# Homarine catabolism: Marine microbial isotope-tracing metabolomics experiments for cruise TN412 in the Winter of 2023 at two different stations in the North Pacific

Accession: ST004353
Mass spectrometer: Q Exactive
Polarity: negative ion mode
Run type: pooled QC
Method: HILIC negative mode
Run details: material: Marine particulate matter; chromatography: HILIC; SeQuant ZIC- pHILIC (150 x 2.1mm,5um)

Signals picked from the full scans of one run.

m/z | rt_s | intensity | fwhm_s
65.013 | 345 | 1.2e5 | 9
92.024 | 345 | 1.2e5 | 11
134.035 | 345 | 6.6e4 | 14
546.826 | 345 | 5.6e4 | 6
61.003 | 346 | 1.2e5 | 7
80.916 | 346 | 4.5e4 | 15
212.132 | 347 | 6.1e4 | 49
188.905 | 348 | 6.2e4 | 9
238.128 | 350 | 6.2e4 | 26
151.039 | 351 | 4.8e4 | 28
61.027 | 353 | 8.4e4 | 5
101.980 | 353 | 5.7e4 | 29
199.170 | 353 | 5.1e4 | 9
87.008 | 353 | 4.4e4 | 7
419.874 | 355 | 6.0e4 | 5
65.013 | 357 | 8.5e4 | 9
134.035 | 357 | 8.1e4 | 10
273.917 | 357 | 6.8e4 | 19
81.045 | 357 | 3.8e4 | 11
226.953 | 358 | 4.1e4 | 11
129.055 | 358 | 4.1e4 | 10
145.051 | 360 | 1.2e5 | 11
105.045 | 360 | 1.1e5 | 4
61.978 | 360 | 8.6e4 | 8
313.910 | 360 | 7.9e4 | 17
65.997 | 360 | 6.0e4 | 6
124.038 | 360 | 3.9e4 | 10
61.002 | 361 | 1.7e5 | 6
62.984 | 361 | 1.6e5 | 15
61.036 | 361 | 1.2e5 | 12
207.945 | 361 | 7.8e4 | 16
150.066 | 361 | 4.9e4 | 22
118.040 | 361 | 4.3e4 | 8
292.923 | 363 | 6.1e4 | 10
171.138 | 363 | 5.8e4 | 21
151.039 | 363 | 3.9e4 | 17
61.027 | 364 | 1.1e5 | 19
157.011 | 364 | 5.4e4 | 57
214.080 | 365 | 1.7e5 | 29
379.882 | 365 | 5.9e4 | 22
129.018 | 365 | 5.1e4 | 38
293.176 | 368 | 8.3e4 | 22
148.051 | 368 | 6.6e4 | 22
87.008 | 368 | 4.0e4 | 26
199.170 | 369 | 5.6e4 | 70
124.001 | 370 | 2.9e4 | 7
130.040 | 371 | 9.1e4 | 3
111.055 | 371 | 7.6e4 | 6
65.997 | 371 | 7.2e4 | 8
239.113 | 371 | 2.9e4 | 13
100.039 | 374 | 2.6e4 | 4
61.004 | 375 | 5.4e4 | 12
101.980 | 375 | 4.6e4 | 13
126.904 | 375 | 4.2e4 | 20
367.882 | 375 | 3.5e4 | 7
238.128 | 376 | 6.1e4 | 57
61.010 | 376 | 4.1e4 | 5
311.169 | 376 | 4.0e4 | 23
93.017 | 376 | 3.4e4 | 13
91.039 | 377 | 1.1e5 | 16
207.066 | 378 | 5.7e4 | 23
129.055 | 378 | 4.9e4 | 18
171.067 | 379 | 5.1e4 | 6
290.018 | 379 | 4.8e4 | 15
136.040 | 379 | 3.9e4 | 9
395.982 | 380 | 4.5e4 | 6
224.046 | 380 | 3.3e4 | 11
135.970 | 381 | 6.2e4 | 159
145.983 | 381 | 4.1e4 | 30
95.024 | 381 | 3.5e4 | 14
184.967 | 381 | 3.5e4 | 9
214.080 | 382 | 1.7e5 | 102
143.057 | 382 | 6.0e4 | 20
172.007 | 382 | 5.9e4 | 17
144.060 | 383 | 1.3e5 | 21
61.027 | 383 | 9.3e4 | 14
111.055 | 383 | 5.0e4 | 8
61.006 | 383 | 3.8e4 | 6
81.045 | 384 | 5.4e4 | 9
330.011 | 384 | 4.8e4 | 17
96.008 | 385 | 4.1e4 | 6
146.024 | 386 | 5.2e4 | 34
283.630 | 386 | 4.8e4 | 38
61.017 | 387 | 9.2e4 | 29
109.040 | 388 | 2.0e5 | 13
105.045 | 388 | 8.8e4 | 9
107.043 | 388 | 8.1e4 | 23
134.035 | 388 | 7.7e4 | 17
171.067 | 388 | 6.8e4 | 6
121.051 | 388 | 6.3e4 | 35
114.019 | 388 | 4.0e4 | 23
250.037 | 388 | 3.8e4 | 5
115.039 | 389 | 5.5e4 | 33
95.975 | 389 | 2.7e4 | 13
120.056 | 390 | 1.2e5 | 10
118.040 | 390 | 1.2e5 | 10
130.040 | 390 | 1.1e5 | 12
131.035 | 390 | 9.0e4 | 15
473.283 | 394 | 5.4e4 | 23
96.008 | 394 | 3.8e4 | 20
61.004 | 395 | 7.1e4 | 10
132.056 | 397 | 1.8e5 | 5
82.040 | 397 | 1.6e5 | 5
65.013 | 397 | 1.6e5 | 5
145.051 | 397 | 1.4e5 | 5
65.997 | 397 | 1.3e5 | 7
68.013 | 397 | 1.3e5 | 4
92.024 | 397 | 1.1e5 | 5
123.055 | 397 | 1.0e5 | 4
82.029 | 397 | 1.0e5 | 7
81.045 | 397 | 9.5e4 | 11
136.051 | 397 | 9.0e4 | 5
150.066 | 397 | 7.2e4 | 7
111.055 | 397 | 6.4e4 | 16
107.024 | 397 | 4.4e4 | 8
283.629 | 397 | 4.3e4 | 9
99.019 | 397 | 4.2e4 | 5
226.950 | 397 | 3.7e4 | 31
111.019 | 398 | 7.8e4 | 31
95.024 | 398 | 4.8e4 | 6
110.035 | 398 | 3.7e4 | 10
175.062 | 398 | 3.0e4 | 6
221.155 | 399 | 3.5e4 | 7
184.007 | 400 | 5.9e4 | 80
157.011 | 402 | 4.1e4 | 24
325.185 | 402 | 2.9e4 | 9
212.877 | 402 | 4.3e4 | 28
214.081 | 404 | 1.5e5 | 42
239.113 | 404 | 3.8e4 | 32
164.071 | 406 | 9.9e4 | 17
78.918 | 406 | 6.2e4 | 8
72.992 | 406 | 3.2e4 | 14
96.959 | 407 | 1.3e5 | 5
116.927 | 408 | 1.0e5 | 63
61.017 | 408 | 8.7e4 | 15
239.140 | 408 | 7.2e4 | 41
136.051 | 408 | 6.8e4 | 7
148.051 | 408 | 4.6e4 | 5
141.001 | 409 | 1.1e5 | 46
101.023 | 409 | 5.0e4 | 35
118.040 | 409 | 4.4e4 | 10
184.967 | 411 | 1.6e5 | 5
546.825 | 411 | 1.4e5 | 5
96.987 | 411 | 1.3e5 | 9
124.001 | 411 | 6.4e4 | 21
87.008 | 411 | 4.3e4 | 24
283.630 | 412 | 4.2e4 | 11
116.933 | 414 | 4.6e4 | 46
117.018 | 414 | 3.6e4 | 10
172.121 | 414 | 4.6e4 | 13
123.901 | 415 | 3.8e4 | 5
117.055 | 415 | 2.8e4 | 6
250.037 | 416 | 3.9e4 | 35
483.948 | 416 | 3.0e4 | 11
99.044 | 417 | 2.6e4 | 8
157.011 | 418 | 5.2e4 | 56
90.970 | 418 | 3.2e4 | 12
170.027 | 420 | 2.3e4 | 8
151.039 | 421 | 3.6e4 | 8
473.283 | 423 | 5.5e4 | 12
72.008 | 423 | 5.4e4 | 9
212.877 | 423 | 4.3e4 | 21
221.154 | 423 | 3.3e4 | 27
145.983 | 424 | 2.7e4 | 8
211.277 | 425 | 4.4e4 | 54
79.956 | 426 | 6.4e4 | 35
146.965 | 427 | 1.6e5 | 58
123.901 | 427 | 4.7e4 | 25
283.630 | 427 | 4.1e4 | 6
123.055 | 427 | 2.6e4 | 11
115.003 | 430 | 2.7e4 | 5
612.797 | 434 | 3.4e4 | 15
135.030 | 435 | 4.1e4 | 15
124.001 | 435 | 2.9e4 | 5
141.001 | 436 | 1.1e5 | 18
95.975 | 436 | 3.7e4 | 24
96.984 | 436 | 2.8e4 | 7
114.935 | 438 | 6.9e4 | 39
163.061 | 438 | 4.5e4 | 29
212.017 | 438 | 4.3e4 | 25
238.128 | 438 | 3.4e4 | 7
61.027 | 439 | 8.6e4 | 35
80.916 | 439 | 5.1e4 | 87
112.984 | 439 | 3.9e4 | 17
137.940 | 442 | 1.1e5 | 67
171.138 | 442 | 4.5e4 | 12
120.056 | 443 | 4.8e4 | 6
221.155 | 443 | 3.5e4 | 8
61.017 | 445 | 8.4e4 | 24
101.023 | 445 | 6.1e4 | 25
72.008 | 446 | 4.9e4 | 6
61.002 | 448 | 1.4e5 | 8
65.013 | 448 | 8.3e4 | 16
82.029 | 448 | 6.7e4 | 10
238.128 | 448 | 4.4e4 | 7
154.087 | 448 | 4.3e4 | 9
111.019 | 448 | 4.1e4 | 38
146.024 | 449 | 4.8e4 | 117
199.170 | 449 | 3.8e4 | 17
168.049 | 450 | 1.0e5 | 153
